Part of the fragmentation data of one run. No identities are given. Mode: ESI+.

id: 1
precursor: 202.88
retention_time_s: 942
mz_values: [51.85, 66.73, 77.64, 80.59, 116.32, 130.21, 157.07, 184.93, 185.93, 202.89]
intensity_values: [254, 118, 147, 147, 95, 107, 153, 999, 208, 303]

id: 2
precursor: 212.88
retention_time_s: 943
mz_values: [70.73, 98.48, 143.14, 169.01, 170.01, 171.00, 171.01, 197.90, 198.90, 212.88]
intensity_values: [176, 112, 86, 265, 999, 159, 125, 492, 92, 84]

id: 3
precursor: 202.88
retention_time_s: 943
mz_values: [77.64, 85.49, 103.47, 129.23, 130.23, 131.22, 167.00, 184.93, 185.93, 202.88]
intensity_values: [180, 151, 136, 90, 160, 94, 109, 999, 126, 283]

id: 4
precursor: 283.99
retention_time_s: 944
mz_values: [130.23, 159.05, 169.99, 172.00, 182.94, 183.94, 185.95, 197.91, 198.91, 283.99]
intensity_values: [73, 75, 140, 212, 386, 249, 109, 317, 141, 999]

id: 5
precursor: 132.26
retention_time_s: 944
mz_values: [53.82, 57.74, 69.74, 78.64, 86.62, 87.61, 119.16, 132.23]
intensity_values: [86, 54, 170, 68, 999, 133, 42, 66]

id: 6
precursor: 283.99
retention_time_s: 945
mz_values: [81.51, 159.05, 171.99, 181.97, 182.94, 183.94, 185.95, 197.91, 198.91, 283.99]
intensity_values: [58, 61, 226, 54, 214, 91, 85, 313, 60, 999]

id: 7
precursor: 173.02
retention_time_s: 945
mz_values: [68.73, 77.64, 78.62, 103.43, 105.42, 106.42, 117.32, 144.14, 145.14, 173.02]
intensity_values: [65, 92, 72, 121, 78, 90, 103, 96, 150, 999]

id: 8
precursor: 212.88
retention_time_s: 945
mz_values: [55.84, 90.52, 155.07, 168.01, 169.01, 170.01, 171.01, 194.90, 197.90, 212.88]
intensity_values: [122, 106, 94, 87, 383, 393, 117, 96, 248, 999]

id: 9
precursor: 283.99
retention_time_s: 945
mz_values: [154.08, 167.02, 172.00, 182.94, 183.94, 185.95, 196.90, 197.91, 198.91, 283.99]
intensity_values: [52, 53, 216, 191, 108, 54, 49, 334, 65, 999]

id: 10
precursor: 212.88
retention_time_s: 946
mz_values: [81.51, 115.33, 144.16, 169.01, 170.01, 171.01, 173.07, 197.90, 197.91, 212.88]
intensity_values: [158, 152, 120, 364, 259, 161, 120, 329, 111, 999]

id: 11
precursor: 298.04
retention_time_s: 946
mz_values: [130.23, 144.12, 145.12, 159.05, 171.99, 172.99, 182.94, 185.95, 298.04, 298.17]
intensity_values: [68, 54, 44, 279, 624, 125, 60, 33, 999, 46]

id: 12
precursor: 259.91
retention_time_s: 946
mz_values: [118.32, 136.20, 141.15, 146.12, 147.12, 149.12, 174.97, 187.92, 188.92, 259.91]
intensity_values: [100, 114, 95, 440, 148, 100, 258, 224, 163, 999]

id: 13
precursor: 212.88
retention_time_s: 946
mz_values: [119.29, 144.15, 144.17, 167.00, 168.01, 169.01, 170.01, 171.01, 197.90, 212.88]
intensity_values: [61, 101, 87, 133, 78, 605, 397, 116, 374, 999]

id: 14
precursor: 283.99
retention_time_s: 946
mz_values: [159.05, 167.02, 169.99, 171.99, 173.00, 182.94, 183.94, 197.91, 198.91, 283.99]
intensity_values: [126, 67, 44, 133, 54, 232, 60, 277, 49, 999]

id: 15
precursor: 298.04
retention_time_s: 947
mz_values: [120.29, 130.23, 131.23, 144.12, 146.12, 159.05, 171.99, 185.95, 210.88, 298.04]
intensity_values: [55, 90, 48, 50, 56, 403, 824, 60, 71, 999]

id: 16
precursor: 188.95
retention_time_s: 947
mz_values: [91.53, 115.33, 118.32, 126.24, 143.15, 144.14, 146.12, 169.01, 171.01, 188.95]
intensity_values: [264, 151, 457, 117, 166, 120, 93, 230, 398, 999]

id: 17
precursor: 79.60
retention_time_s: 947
mz_values: [47.85, 49.81, 61.75, 63.71, 64.71, 79.60, 79.64]
intensity_values: [85, 64, 305, 92, 999, 380, 53]

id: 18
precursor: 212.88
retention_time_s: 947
mz_values: [103.43, 126.23, 128.23, 143.15, 155.07, 169.01, 170.01, 190.99, 197.90, 212.88]
intensity_values: [93, 142, 99, 150, 125, 911, 278, 163, 224, 999]

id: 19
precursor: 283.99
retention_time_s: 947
mz_values: [154.08, 159.05, 172.00, 173.00, 181.97, 182.94, 183.94, 197.91, 198.91, 283.99]
intensity_values: [38, 64, 117, 40, 55, 183, 126, 237, 36, 999]

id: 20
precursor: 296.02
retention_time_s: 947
mz_values: [130.23, 144.12, 159.05, 172.00, 182.94, 183.94, 195.90, 208.87, 209.88, 296.02]
intensity_values: [126, 83, 282, 168, 156, 153, 101, 96, 267, 999]

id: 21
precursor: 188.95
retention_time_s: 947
mz_values: [89.53, 91.53, 115.33, 118.32, 143.16, 169.01, 170.01, 171.02, 172.01, 188.95]
intensity_values: [170, 199, 154, 322, 184, 350, 197, 739, 122, 999]

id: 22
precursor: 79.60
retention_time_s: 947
mz_values: [47.85, 61.75, 62.75, 63.71, 64.71, 79.57, 79.60]
intensity_values: [97, 65, 119, 56, 999, 67, 147]

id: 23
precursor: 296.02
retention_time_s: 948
mz_values: [130.23, 145.12, 154.08, 159.05, 167.02, 171.99, 182.94, 195.90, 209.88, 296.02]
intensity_values: [44, 51, 66, 183, 64, 210, 95, 149, 164, 999]

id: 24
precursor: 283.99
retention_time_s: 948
mz_values: [116.32, 144.12, 159.05, 171.99, 182.94, 183.94, 185.95, 197.91, 198.91, 283.99]
intensity_values: [66, 68, 169, 186, 524, 169, 84, 593, 151, 999]

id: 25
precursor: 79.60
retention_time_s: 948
mz_values: [47.85, 49.81, 59.75, 61.23, 61.75, 62.75, 63.71, 64.71, 79.57, 79.61]
intensity_values: [106, 70, 102, 94, 133, 53, 104, 999, 76, 115]

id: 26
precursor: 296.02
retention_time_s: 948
mz_values: [145.12, 154.08, 158.05, 159.05, 171.99, 182.94, 183.94, 195.90, 209.88, 296.02]
intensity_values: [74, 63, 57, 233, 255, 135, 102, 172, 201, 999]

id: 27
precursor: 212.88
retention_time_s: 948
mz_values: [81.51, 91.53, 129.22, 142.15, 153.96, 169.01, 170.01, 197.89, 198.90, 212.88]
intensity_values: [74, 76, 87, 89, 95, 162, 579, 342, 82, 999]

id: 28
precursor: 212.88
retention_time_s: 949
mz_values: [72.73, 142.16, 143.14, 144.15, 156.95, 169.01, 170.01, 185.95, 197.90, 212.88]
intensity_values: [53, 53, 70, 101, 63, 214, 78, 50, 221, 999]

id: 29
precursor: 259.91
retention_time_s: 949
mz_values: [103.43, 118.32, 129.23, 130.23, 146.12, 147.12, 160.06, 174.97, 187.93, 259.91]
intensity_values: [55, 101, 76, 103, 222, 148, 49, 179, 56, 999]

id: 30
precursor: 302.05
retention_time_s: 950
mz_values: [83.63, 89.53, 91.46, 130.23, 144.12, 159.06, 162.02, 185.95, 204.87, 302.05]
intensity_values: [112, 109, 140, 346, 198, 170, 165, 201, 114, 999]

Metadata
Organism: Pseudomonas aeruginosa
Instrument: timsTOF Pro
Study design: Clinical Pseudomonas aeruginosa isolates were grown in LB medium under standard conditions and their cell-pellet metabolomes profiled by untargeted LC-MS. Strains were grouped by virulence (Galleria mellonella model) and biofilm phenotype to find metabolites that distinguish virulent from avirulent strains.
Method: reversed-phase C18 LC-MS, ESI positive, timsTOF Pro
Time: grown to OD600 about 2
Medium: LB medium
Strain: isolate MHH16050
Material: bacterial cell pellet
Extract: methanol
Study: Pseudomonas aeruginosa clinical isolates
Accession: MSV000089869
